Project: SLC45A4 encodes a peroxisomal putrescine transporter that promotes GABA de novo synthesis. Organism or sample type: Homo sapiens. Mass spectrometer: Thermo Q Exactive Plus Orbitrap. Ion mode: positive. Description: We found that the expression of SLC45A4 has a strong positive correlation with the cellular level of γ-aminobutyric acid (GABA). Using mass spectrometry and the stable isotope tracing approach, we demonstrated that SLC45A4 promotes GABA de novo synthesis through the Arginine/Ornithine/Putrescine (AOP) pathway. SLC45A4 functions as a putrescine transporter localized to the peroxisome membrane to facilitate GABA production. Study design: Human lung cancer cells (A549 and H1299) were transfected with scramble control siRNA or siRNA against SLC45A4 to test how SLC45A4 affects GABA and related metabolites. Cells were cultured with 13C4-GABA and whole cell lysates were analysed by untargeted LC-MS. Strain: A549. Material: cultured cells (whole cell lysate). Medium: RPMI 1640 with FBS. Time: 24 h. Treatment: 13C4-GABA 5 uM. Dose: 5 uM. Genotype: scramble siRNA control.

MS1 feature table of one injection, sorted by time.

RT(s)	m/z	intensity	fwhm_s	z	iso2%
28	264.977	3.7e4	56	-	-
28	342.960	3.2e4	38	-	-
28	295.158	3.3e4	23	-	-
29	286.948	3.1e4	10	-	-
29	120.056	3.1e4	18	-	-
31	167.964	3.6e4	37	-	-
33	382.968	5.2e4	72	-	-
34	169.133	3.1e4	12	-	-
34	281.929	3.2e4	31	-	-
35	166.086	3.8e4	66	-	-
37	202.056	3.6e4	66	-	-
37	315.177	3.3e4	60	-	-
37	218.153	3.2e4	12	-	-
38	229.198	3.3e4	8	-	-
39	261.130	4.8e4	63	-	-
39	132.065	3.4e4	22	-	-
41	380.997	3.4e4	25	-	-
41	281.029	3.4e4	41	-	-
41	186.112	3.2e4	4	-	-
43	136.940	3.7e4	58	-	-
43	225.195	3.2e4	14	-	-
44	99.056	3.6e4	19	-	-
44	257.135	3.1e4	30	-	-
45	110.060	3.4e4	60	-	-
45	344.227	3.3e4	17	-	-
45	340.020	3.3e4	34	-	-
47	209.153	3.2e4	11	-	-
47	120.056	3.1e4	15	-	-
47	205.998	3.7e4	14	-	-
47	356.939	3.3e4	29	-	-
47	185.080	3.1e4	7	-	-
48	218.107	3.4e4	15	-	-
48	172.097	3.1e4	22	-	-
49	213.109	3.5e4	61	-	-
51	80.050	3.7e4	9	-	-
52	167.055	3.2e4	27	-	-
52	371.919	3.1e4	4	-	-
52	115.117	4.7e4	62	-	-
52	180.138	3.4e4	48	-	-
52	526.934	3.7e4	31	-	-
53	174.082	4.2e4	60	-	-
53	429.961	6.5e4	72	-	-
54	578.958	3.1e4	3	-	-
54	205.998	3.5e4	22	-	-
54	274.273	3.5e4	19	-	-
56	356.989	3.2e4	21	-	-
58	362.927	3.6e4	17	-	-
59	247.968	3.2e4	33	-	-
61	225.109	3.2e4	36	-	-
61	207.993	3.8e4	61	-	-
63	167.964	3.4e4	12	-	-
63	99.056	3.3e4	12	-	-
64	89.108	4.3e4	73	-	-
65	296.918	3.1e4	14	-	-
65	295.933	3.1e4	8	-	-
66	162.907	5.0e4	28	-	-
66	267.171	3.3e4	6	-	-
66	188.128	3.1e4	8	-	-
66	184.889	3.1e4	13	-	-
66	310.200	3.7e4	42	-	-
66	257.099	3.3e4	68	-	-
69	288.944	3.8e4	62	-	-
70	850.249	6.3e4	7	-	-
70	777.231	6.1e4	7	-	-
70	903.395	4.5e4	6	-	-
70	852.248	4.4e4	6	-	-
70	792.627	3.9e4	4	-	-
70	325.143	3.4e4	50	-	-
70	287.220	3.2e4	28	-	-
70	182.009	3.2e4	16	-	-
71	702.212	1.2e5	7	-	-
71	813.556	5.3e4	6	-	-
71	286.948	4.5e4	38	-	-
71	214.987	3.8e4	23	-	-
71	449.336	3.0e5	4	1	-
71	429.239	1.8e5	5	-	-
71	851.249	5.1e4	6	-	-
71	188.175	4.7e4	51	-	-
71	438.347	4.1e4	3	-	-
71	654.330	3.9e4	5	-	-
72	685.434	1.8e5	7	1	-
72	629.194	8.3e4	7	1	-
72	801.550	5.7e4	8	-	-
72	665.459	5.3e4	6	-	-
72	778.229	4.9e4	6	-	-
72	925.268	4.3e4	3	-	-
72	536.164	4.2e4	6	-	-
72	924.267	3.7e4	4	-	-
72	204.945	3.9e4	36	-	-
72	250.177	9.4e4	7	-	-
72	776.230	8.5e4	7	-	-
72	223.063	5.5e4	7	-	-
72	270.001	4.4e4	61	-	-
72	943.418	4.2e4	2	-	-
72	121.028	4.2e4	4	-	-
72	279.919	3.3e4	11	-	-
72	99.056	3.2e4	3	-	-
72	358.200	3.2e4	3	-	-
72	247.968	3.1e4	4	-	-
73	664.455	2.0e5	7	-	-
73	554.175	1.8e5	7	1	36
73	432.387	1.5e5	5	-	-
73	628.193	1.5e5	7	-	-
73	480.156	1.4e5	7	1	-
73	389.111	1.1e5	7	-	-
73	338.341	8.7e4	6	-	-
73	703.212	8.6e4	6	1	-
73	902.392	8.5e4	7	-	-
73	495.268	8.4e4	6	-	-
73	463.130	8.1e4	7	1	-
73	371.101	7.3e4	6	-	-
73	615.495	6.5e4	4	-	-
73	638.571	5.8e4	4	-	-
73	254.211	5.1e4	4	-	-
73	610.183	4.8e4	7	-	-
73	429.372	4.1e4	3	-	-
73	643.525	3.8e4	3	-	-
73	445.119	3.5e4	3	-	-
73	445.383	1.5e5	6	-	-
73	424.281	1.5e5	5	1	-
73	208.169	1.4e5	6	-	-
73	190.050	8.4e4	10	-	-
73	385.273	7.7e4	7	-	-
73	617.510	7.5e4	5	-	-
73	584.524	6.3e4	4	-	-
73	658.539	4.1e4	2	-	-
73	411.093	3.5e4	3	-	-
73	930.424	3.3e4	2	-	-
73	884.541	9.5e4	5	1	-
73	533.349	8.0e4	4	-	-
73	612.555	7.3e4	3	-	-
73	227.211	6.0e4	5	-	-
73	173.132	5.9e4	4	-	-
73	484.253	5.2e4	6	-	-
73	888.571	4.5e4	3	-	-
73	167.055	4.1e4	15	-	-
73	310.201	3.7e4	5	-	-
74	401.340	1.6e5	4	1	-
74	492.323	1.3e5	6	1	-
74	610.539	9.2e4	3	1	-
74	329.153	7.7e4	5	-	-
74	647.457	7.7e4	7	-	-
74	886.555	7.6e4	9	-	-
74	339.289	7.1e4	6	-	-
74	313.273	4.9e4	2	-	-
74	297.082	4.4e4	5	-	-
74	560.500	4.3e4	3	-	-
74	536.503	3.5e4	3	-	-
74	163.148	3.4e4	2	-	-
74	168.102	3.4e4	2	-	-
74	122.081	2.2e5	58	-	-
74	838.557	9.6e4	4	-	-
74	538.519	9.2e4	5	-	-
74	589.479	7.7e4	5	-	-
74	520.354	7.4e4	4	-	-
74	430.243	7.2e4	7	-	-
74	211.012	7.0e4	7	-	-
74	209.177	5.9e4	4	-	-
74	343.168	5.4e4	3	-	-
74	406.138	5.2e4	4	-	-
74	840.571	5.1e4	3	-	-
74	311.178	5.1e4	4	-	-
74	95.086	4.6e4	4	-	-
74	345.184	4.6e4	3	-	-
74	227.164	4.0e4	2	-	-
74	256.226	3.5e4	3	-	-
74	209.153	1.7e5	5	-	-
74	198.185	1.1e5	7	-	-
74	191.143	7.1e4	5	-	-
75	351.001	6.9e4	50	-	-
75	325.158	4.5e4	3	-	-
75	266.174	4.4e4	67	-	-
75	508.990	4.2e4	69	-	-
75	207.027	3.5e4	3	-	-
75	768.537	1.8e5	2	1	-
75	773.491	7.1e4	6	-	-
75	480.243	5.0e4	5	-	-
75	257.099	3.4e4	4	-	-
76	311.256	4.0e4	3	-	-
76	414.214	2.2e5	7	1	-
76	431.094	9.7e4	4	-	-
76	606.237	8.0e4	5	-	-
76	306.300	3.7e4	3	-	-
76	432.237	7.4e4	4	-	-
76	611.191	4.0e4	4	-	-
76	404.206	8.1e4	4	-	-
77	263.031	4.3e4	4	-	-
77	854.566	9.8e4	6	-	-
77	817.589	9.4e4	5	-	-
77	857.585	7.7e4	6	-	-
77	814.565	7.3e4	9	-	-
77	788.552	7.1e4	1	-	-
77	445.232	6.5e4	2	-	-
77	316.001	5.7e4	3	-	-
77	828.549	1.4e5	6	1	-
77	779.538	1.2e5	6	-	-
77	482.404	5.6e4	4	-	-
77	350.326	5.6e4	3	-	-
77	884.611	5.4e4	3	-	-
77	158.972	4.8e4	2	-	-
